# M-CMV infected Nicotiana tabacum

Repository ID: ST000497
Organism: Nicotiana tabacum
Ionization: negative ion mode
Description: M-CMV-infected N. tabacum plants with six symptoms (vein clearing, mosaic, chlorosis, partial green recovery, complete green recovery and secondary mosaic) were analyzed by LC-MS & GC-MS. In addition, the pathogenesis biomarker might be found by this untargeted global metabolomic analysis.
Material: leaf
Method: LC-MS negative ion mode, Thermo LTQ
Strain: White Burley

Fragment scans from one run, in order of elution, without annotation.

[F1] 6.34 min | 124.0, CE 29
[59.7,10]
[61.7,89]
[78.8,10]
[79.7,70]
[90.7,17]
[91.8,16]
[92.8,4]
[96.9,8]
[103.8,23]
[104.9,61]
[105.7,13]
[123.8,100]

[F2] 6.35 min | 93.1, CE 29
[60.9,38]
[74.0,100]

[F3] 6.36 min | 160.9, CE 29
[58.8,19]
[70.8,8]
[72.8,31]
[80.9,5]
[82.8,10]
[84.8,16]
[86.7,5]
[88.8,37]
[96.8,36]
[98.8,11]
[100.8,22]
[102.8,7]
[112.8,23]
[114.8,14]
[116.7,75]
[124.8,4]
[128.9,5]
[130.9,100]
[132.9,73]
[142.7,19]
[160.9,20]

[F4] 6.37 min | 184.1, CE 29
[68.7,9]
[88.9,39]
[89.8,14]
[90.8,12]
[91.8,22]
[92.6,10]
[102.8,8]
[115.2,11]
[116.0,9]
[119.7,12]
[120.8,24]
[122.8,13]
[124.0,16]
[132.0,10]
[133.9,7]
[139.0,18]
[140.0,15]
[141.0,16]
[145.0,19]
[145.9,24]
[146.9,31]
[147.9,11]
[152.7,11]
[153.8,17]
[155.0,16]
[165.1,84]
[166.0,100]
[170.8,8]

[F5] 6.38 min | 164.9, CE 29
[59.7,6]
[60.9,9]
[73.8,28]
[74.8,22]
[75.9,12]
[83.8,10]
[86.8,21]
[91.9,8]
[92.8,31]
[99.9,14]
[100.9,27]
[101.9,35]
[102.9,13]
[105.9,6]
[118.9,13]
[120.1,8]
[120.8,45]
[132.1,16]
[132.9,58]
[133.9,14]
[134.8,6]
[135.8,23]
[136.9,100]
[145.9,10]
[146.9,19]
[148.7,51]
[150.0,8]
[164.9,24]

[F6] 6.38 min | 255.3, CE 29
[123.0,1]
[125.1,1]
[129.2,1]
[157.8,1]
[161.7,2]
[181.0,2]
[193.2,2]
[194.0,2]
[196.9,1]
[200.1,1]
[210.2,1]
[211.2,2]
[212.1,4]
[215.1,1]
[222.1,1]
[222.8,3]
[224.3,3]
[225.0,3]
[226.0,1]
[234.4,8]
[235.9,5]
[236.9,12]
[238.1,5]
[238.8,1]
[247.6,2]
[255.1,100]

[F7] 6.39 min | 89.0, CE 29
[87.8,13]
[88.8,100]

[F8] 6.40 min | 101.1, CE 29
[54.9,1]
[72.6,2]
[81.9,1]
[100.8,100]

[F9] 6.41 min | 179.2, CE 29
[86.7,6]
[88.7,28]
[106.6,8]
[112.8,7]
[116.8,5]
[118.8,29]
[124.9,4]
[130.9,12]
[134.1,4]
[134.8,14]
[142.7,57]
[148.9,7]
[150.1,3]
[159.0,7]
[160.8,100]
[162.0,3]
[179.0,3]

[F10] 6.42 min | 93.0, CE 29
[72.1,1]
[72.9,1]
[73.9,1]
[92.7,100]

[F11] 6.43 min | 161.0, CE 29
[58.8,12]
[70.9,7]
[72.8,31]
[74.7,3]
[80.9,4]
[82.7,8]
[84.7,15]
[86.8,5]
[88.9,26]
[96.8,24]
[98.9,6]
[100.8,38]
[102.8,7]
[112.9,17]
[115.0,18]
[116.3,12]
[116.9,41]
[125.0,3]
[128.7,8]
[130.9,100]
[132.3,9]
[132.9,61]
[143.0,14]
[160.9,28]

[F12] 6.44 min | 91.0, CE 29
[72.9,1]
[90.7,100]

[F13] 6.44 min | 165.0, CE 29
[59.8,8]
[60.7,12]
[73.8,22]
[74.8,18]
[75.7,8]
[83.9,8]
[86.9,17]
[92.9,38]
[99.9,17]
[100.7,29]
[101.9,70]
[102.8,24]
[105.8,6]
[117.8,17]
[118.8,18]
[120.0,7]
[120.9,50]
[131.8,13]
[132.9,61]
[133.9,13]
[135.1,6]
[136.0,26]
[136.9,100]
[146.0,9]
[146.9,25]
[148.8,61]
[149.9,9]
[164.9,30]

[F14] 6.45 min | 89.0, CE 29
[70.9,1]
[88.8,100]

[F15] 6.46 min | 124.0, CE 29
[59.8,9]
[60.7,4]
[61.8,100]
[79.1,21]
[79.8,55]
[91.7,19]
[92.9,9]
[104.0,24]
[104.9,49]
[105.9,5]
[123.9,67]

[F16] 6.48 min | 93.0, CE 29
[60.9,1]
[73.9,1]
[92.7,100]

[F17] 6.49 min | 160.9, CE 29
[58.8,11]
[70.8,5]
[72.9,31]
[82.9,6]
[84.9,13]
[86.9,6]
[88.9,33]
[96.8,37]
[98.9,5]
[100.2,4]
[100.9,48]
[102.9,8]
[112.9,18]
[114.7,19]
[116.7,67]
[129.0,4]
[130.1,6]
[130.9,100]
[132.8,85]
[142.2,4]
[142.9,26]
[160.9,26]

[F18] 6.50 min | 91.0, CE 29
[74.9,1]
[90.8,100]

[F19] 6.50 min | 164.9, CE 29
[59.7,6]
[60.7,13]
[73.7,34]
[74.8,23]
[75.8,8]
[83.7,12]
[84.9,6]
[86.9,13]
[92.9,37]
[99.7,15]
[100.8,28]
[101.8,69]
[102.9,24]
[118.2,13]
[118.9,15]
[120.0,12]
[121.0,49]
[131.9,9]
[133.0,64]
[133.9,14]
[136.0,28]
[136.8,100]
[146.0,8]
[146.9,34]
[148.3,9]
[148.9,51]
[150.1,9]
[164.9,33]

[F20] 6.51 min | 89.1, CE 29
[70.9,1]
[88.9,100]

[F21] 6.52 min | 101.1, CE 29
[72.9,1]
[98.9,1]
[100.7,100]

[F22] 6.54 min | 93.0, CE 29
[92.1,7]
[92.8,100]

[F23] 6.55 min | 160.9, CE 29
[58.8,15]
[70.7,8]
[72.7,37]
[80.9,3]
[82.8,10]
[84.8,24]
[86.7,8]
[88.9,31]
[96.9,22]
[98.0,4]
[98.9,11]
[100.8,55]
[102.9,9]
[112.7,17]
[114.9,23]
[115.9,3]
[116.9,71]
[128.7,5]
[129.8,5]
[130.8,100]
[132.3,9]
[132.9,65]
[143.0,21]
[161.1,23]

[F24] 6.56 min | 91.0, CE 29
[76.0,1]
[77.1,1]
[88.9,1]
[90.8,100]

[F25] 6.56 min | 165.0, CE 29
[60.7,13]
[73.1,6]
[73.9,27]
[74.7,20]
[75.9,11]
[83.9,7]
[86.8,11]
[91.8,9]
[92.9,35]
[99.9,11]
[100.8,25]
[101.8,68]
[102.8,13]
[118.9,14]
[119.9,9]
[120.8,42]
[121.9,8]
[132.0,11]
[132.9,55]
[134.1,18]
[134.9,12]
[136.0,24]
[137.0,100]
[146.9,34]
[148.0,9]
[148.9,53]
[150.0,9]
[165.0,29]

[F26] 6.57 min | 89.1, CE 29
[70.9,100]

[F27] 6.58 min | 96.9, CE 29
[52.6,4]
[96.7,100]

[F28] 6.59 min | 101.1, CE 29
[72.8,1]
[82.9,1]
[100.9,100]

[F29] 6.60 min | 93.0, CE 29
[92.3,16]
[93.0,100]

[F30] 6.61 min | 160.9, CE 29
[58.8,21]
[70.8,6]
[72.7,32]
[80.9,3]
[82.8,9]
[84.8,15]
[86.7,4]
[88.8,25]
[96.9,26]
[98.8,9]
[100.8,56]
[112.9,18]
[114.3,5]
[115.0,20]
[116.7,65]
[124.8,3]
[128.9,8]
[130.7,100]
[132.0,6]
[132.8,72]
[134.0,4]
[142.2,10]
[142.9,26]
[161.0,25]

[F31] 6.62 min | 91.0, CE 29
[89.9,11]
[90.8,100]

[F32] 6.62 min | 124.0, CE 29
[59.8,7]
[60.8,7]
[61.8,100]
[78.9,7]
[79.6,86]
[90.7,4]
[91.7,9]
[92.9,9]
[96.9,5]
[104.2,10]
[104.8,35]
[105.9,6]
[123.8,79]

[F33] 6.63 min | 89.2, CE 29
[76.0,1]
[88.8,100]

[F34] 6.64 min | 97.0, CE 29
[52.7,4]
[96.7,100]

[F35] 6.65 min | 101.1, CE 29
[56.9,1]
[59.1,1]
[70.9,1]
[72.8,1]
[81.9,1]
[100.7,100]

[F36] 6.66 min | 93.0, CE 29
[60.9,1]
[92.7,100]

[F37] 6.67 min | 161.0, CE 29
[58.7,13]
[70.7,4]
[72.6,26]
[74.7,5]
[80.9,6]
[82.8,9]
[84.7,15]
[86.8,5]
[88.9,26]
[96.8,28]
[98.7,7]
[100.8,73]
[102.9,4]
[112.8,17]
[114.8,14]
[116.8,64]
[128.7,7]
[130.9,100]
[133.0,77]
[142.9,32]
[161.1,22]

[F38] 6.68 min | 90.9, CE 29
[72.9,1]
[74.9,1]
[90.8,100]

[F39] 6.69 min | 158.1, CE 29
[96.9,1]
[111.8,6]
[112.9,3]
[114.1,1]
[127.0,1]
[128.9,2]
[138.8,2]
[139.9,1]
[158.0,100]

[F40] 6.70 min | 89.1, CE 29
[75.9,1]
[88.7,100]

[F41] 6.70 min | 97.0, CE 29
[52.8,3]
[96.7,100]

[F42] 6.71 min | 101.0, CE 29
[55.0,1]
[72.9,1]
[74.9,1]
[81.8,1]
[82.9,1]
[100.8,100]

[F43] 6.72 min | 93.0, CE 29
[58.9,1]
[62.0,1]
[72.0,1]
[74.0,1]
[92.8,100]

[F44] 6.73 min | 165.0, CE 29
[59.8,9]
[73.7,20]
[74.7,16]
[75.6,6]
[86.7,16]
[91.9,6]
[92.9,33]
[99.8,9]
[101.0,28]
[101.9,70]
[102.8,12]
[114.7,9]
[117.9,12]
[118.9,21]
[119.9,8]
[121.0,64]
[121.9,11]
[132.0,10]
[133.0,47]
[134.0,15]
[135.2,11]
[136.1,33]
[136.9,100]
[146.0,21]
[146.9,32]
[148.9,93]
[149.8,8]
[165.0,46]

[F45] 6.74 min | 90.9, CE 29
[73.9,1]
[76.9,1]
[90.8,100]

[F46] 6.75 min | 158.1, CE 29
[111.8,5]
[112.8,3]
[113.9,1]
[128.9,1]
[138.8,3]
[158.0,100]

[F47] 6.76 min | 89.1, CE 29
[74.9,1]
[88.7,100]

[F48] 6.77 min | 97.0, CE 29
[52.6,4]
[96.8,100]

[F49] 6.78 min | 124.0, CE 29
[59.8,4]
[61.8,100]
[79.2,22]
[79.8,51]
[91.9,11]
[92.8,9]
[103.9,10]
[104.9,13]
[123.8,77]

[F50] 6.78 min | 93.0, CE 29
[74.0,1]
[92.8,100]

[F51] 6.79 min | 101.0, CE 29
[67.0,1]
[72.8,1]
[73.9,1]
[100.8,100]
